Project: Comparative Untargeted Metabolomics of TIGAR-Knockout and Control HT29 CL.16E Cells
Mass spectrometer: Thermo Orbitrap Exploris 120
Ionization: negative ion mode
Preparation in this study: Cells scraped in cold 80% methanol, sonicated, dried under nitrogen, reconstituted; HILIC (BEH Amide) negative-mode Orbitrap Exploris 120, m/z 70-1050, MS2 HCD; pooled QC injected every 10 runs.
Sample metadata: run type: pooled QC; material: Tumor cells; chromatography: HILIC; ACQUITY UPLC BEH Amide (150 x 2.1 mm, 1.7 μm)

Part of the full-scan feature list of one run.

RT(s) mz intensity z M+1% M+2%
283 169.8336 1.0e6 - - -
283 171.8319 4.8e5 - - -
283 136.8632 4.1e5 - - -
284 194.9058 3.9e6 - - -
284 130.9312 1.3e6 - - -
284 210.9918 1.5e6 1 7 -
284 197.0932 8.0e5 - - -
284 243.0623 5.7e5 - - -
284 182.9589 5.1e5 - - -
285 194.9058 4.6e6 - - -
285 123.9021 1.6e6 - - -
285 165.0193 8.9e5 - - -
285 154.9474 4.8e6 - - -
285 196.9943 1.8e6 - - -
286 165.0193 7.8e5 - - -
287 164.9550 2.8e6 - - -
287 130.9312 1.3e6 - - -
287 182.9674 1.0e6 - - -
287 181.0718 4.7e5 - - -
287 182.9701 4.7e5 - - -
287 95.9802 9.9e5 - - -
287 784.1500 4.4e5 1 29 -
288 194.9058 4.1e6 - - -
288 172.0251 4.5e6 - - -
288 154.9474 4.5e6 - - -
288 534.0970 2.2e6 1 22 8
288 196.9943 1.7e6 - - -
288 123.9021 1.5e6 - - -
288 132.8679 8.5e5 - - -
289 170.8332 6.4e5 - - -
289 352.9961 4.7e5 - - -
289 130.9312 1.3e6 - - -
289 182.9598 4.4e5 - - -
290 123.9021 1.3e6 - - -
290 116.9286 1.7e6 - - -
291 425.1228 4.2e5 - - -
291 164.9550 2.4e6 - - -
291 402.2435 4.4e5 - - -
291 515.3282 1.6e6 - - -
292 208.0649 4.4e5 - - -
292 401.2400 2.0e6 - - -
292 113.0244 5.2e5 - - -
292 196.9943 1.7e6 - - -
292 71.0138 1.3e6 - - -
292 116.0717 8.4e5 - - -
292 179.0561 7.5e5 - - -
292 215.0328 6.4e5 - - -
292 361.0063 6.2e5 - - -
293 89.0244 2.3e6 - - -
293 133.0143 1.0e6 - - -
293 242.0800 8.5e5 - - -
293 101.0244 4.3e5 - - -
294 165.0193 7.0e5 - - -
295 167.8367 5.0e5 - - -
296 130.9312 1.3e6 - - -
296 182.9590 5.0e5 - - -
296 132.8679 6.5e5 - - -
296 173.9575 5.0e5 - - -
296 194.9058 4.0e6 - - -
296 386.0327 5.0e5 - - -
297 196.9943 1.9e6 1 4 -
297 130.9312 1.2e6 - - -
297 221.0307 7.2e5 - - -
297 123.9021 1.3e6 - - -
297 182.9675 9.8e5 - - -
297 112.9611 2.8e6 - - -
298 403.5550 6.5e5 - - -
298 808.1185 4.8e5 1 33 -
299 85.0295 1.8e6 - - -
299 164.9550 2.7e6 - - -
299 89.0244 1.8e6 - - -
299 111.0088 1.1e6 - - -
299 256.9611 6.8e5 - - -
300 129.0194 5.0e6 1 5 -
300 173.0091 3.6e6 1 6 -
300 85.0295 3.6e6 1 5 -
300 112.9611 3.1e6 - - -
300 378.0971 1.3e6 1 15 -
300 268.1303 7.2e5 1 21 -
300 178.9838 6.8e5 - - -
300 130.9312 1.2e6 - - -
300 130.0510 4.2e5 - - -
301 182.9589 5.5e5 - - -
301 155.9470 6.2e5 - - -
301 172.9579 4.6e6 - - -
301 164.9550 2.6e6 - - -
301 196.9943 1.8e6 - - -
301 134.0472 1.2e6 1 7 -
301 292.8915 7.6e5 - - -
302 123.9021 1.4e6 - - -
302 146.0459 6.2e5 - - -
302 182.9593 5.5e5 - - -
303 132.0303 7.2e5 - - -
303 232.9247 2.0e6 - - -
303 196.9943 1.9e6 - - -
303 78.9590 1.1e6 - - -
304 121.0139 4.3e5 - - -
304 91.0400 1.8e6 - - -
304 128.0353 1.3e6 - - -
304 102.0560 9.0e5 - - -
304 188.9626 4.5e5 - - -
305 164.9550 2.6e6 - - -
305 266.9400 8.7e5 - - -
305 182.9590 5.3e5 - - -
305 114.0561 5.1e5 - - -
306 711.4664 9.3e5 1 45 -
306 236.8705 8.7e5 - - -
306 184.0017 4.4e5 - - -
306 315.0811 5.0e6 - - -
306 240.8708 2.4e6 - - -
306 337.0631 2.2e6 1 12 -
306 238.8701 1.6e6 - - -
306 237.8712 1.5e6 - - -
306 598.3823 8.7e5 - - -
306 359.0441 8.0e5 - - -
306 353.0361 6.4e5 - - -
306 331.0550 5.5e5 - - -
306 182.9690 5.4e5 - - -
306 161.8940 5.3e5 - - -
306 349.0180 5.1e5 - - -
306 164.8955 4.9e5 - - -
306 183.9706 4.8e5 - - -
306 375.0182 4.5e5 - - -
306 318.8482 4.2e5 - - -
306 164.9549 2.5e6 1 5 -
306 234.8722 1.4e6 - - -
306 162.8934 1.1e6 - - -
306 159.8939 6.7e5 - - -
307 168.0278 2.7e6 1 7 -
307 239.8715 1.0e6 - - -
307 242.8728 9.6e5 - - -
307 316.0844 6.4e5 - - -
307 156.8948 6.0e5 - - -
307 160.8927 5.8e5 - - -
307 272.8832 2.1e6 - - -
307 226.9868 4.2e5 - - -
308 164.9550 2.9e6 - - -
308 182.9592 5.1e5 - - -
308 121.0138 4.2e5 - - -
309 89.0428 7.1e5 - - -
309 273.0382 2.7e6 1 9 -
309 302.5336 1.4e6 2 22 -
309 644.0305 4.9e5 - - -
309 176.8953 4.1e5 - - -
309 628.0563 3.5e6 1 16 5
309 310.8549 9.0e5 - - -
309 309.8560 7.7e5 - - -
309 306.8570 7.1e5 - - -
309 390.8323 7.0e5 - - -
309 308.8553 6.4e5 - - -
309 387.8326 5.6e5 - - -
309 96.9601 5.2e5 - - -
309 388.8314 4.6e5 - - -
310 111.0200 5.1e5 - - -
310 312.8555 1.3e6 - - -
310 325.0348 7.9e5 - - -
310 266.1513 5.5e5 - - -
310 384.8337 4.2e5 - - -
310 274.0569 5.7e5 - - -
310 650.0384 5.6e5 1 19 -
310 314.8575 5.3e5 - - -
310 311.8562 5.1e5 - - -
311 154.9474 4.0e6 - - -
311 164.9550 2.8e6 - - -
311 585.1057 1.5e6 1 20 9
311 281.0582 9.0e5 - - -
311 224.0677 5.1e5 - - -
311 600.3899 4.6e5 - - -
312 196.9943 1.7e6 - - -
312 182.9598 4.7e5 - - -
312 607.0884 6.6e5 1 26 -
312 71.0138 8.1e5 - - -
312 182.9592 5.1e5 - - -
313 212.8347 1.0e6 - - -
313 120.0166 5.8e5 - - -
313 514.3245 2.7e6 - - -
314 627.4084 9.5e5 1 35 -
314 225.0074 5.4e5 - - -
314 178.9838 6.6e5 - - -
314 487.3054 6.0e5 - - -
314 256.9611 5.7e5 - - -
314 156.9442 4.1e5 - - -
314 346.0551 7.1e5 - - -
314 172.9579 4.4e6 - - -
314 196.9943 1.8e6 - - -
314 232.9247 1.8e6 - - -
314 116.9286 1.6e6 - - -
314 155.9470 5.8e5 - - -
314 173.9575 4.9e5 - - -
315 515.3282 8.1e5 1 17 -
315 292.8915 7.9e5 - - -
315 221.0307 6.6e5 - - -
315 132.8679 4.1e5 - - -
316 212.9711 5.9e5 - - -
316 96.9696 9.0e5 - - -
316 91.0221 7.0e5 - - -
316 324.9455 6.2e5 - - -
316 153.9911 5.0e5 - - -
316 168.9909 4.6e5 - - -
316 88.9880 2.9e6 - - -
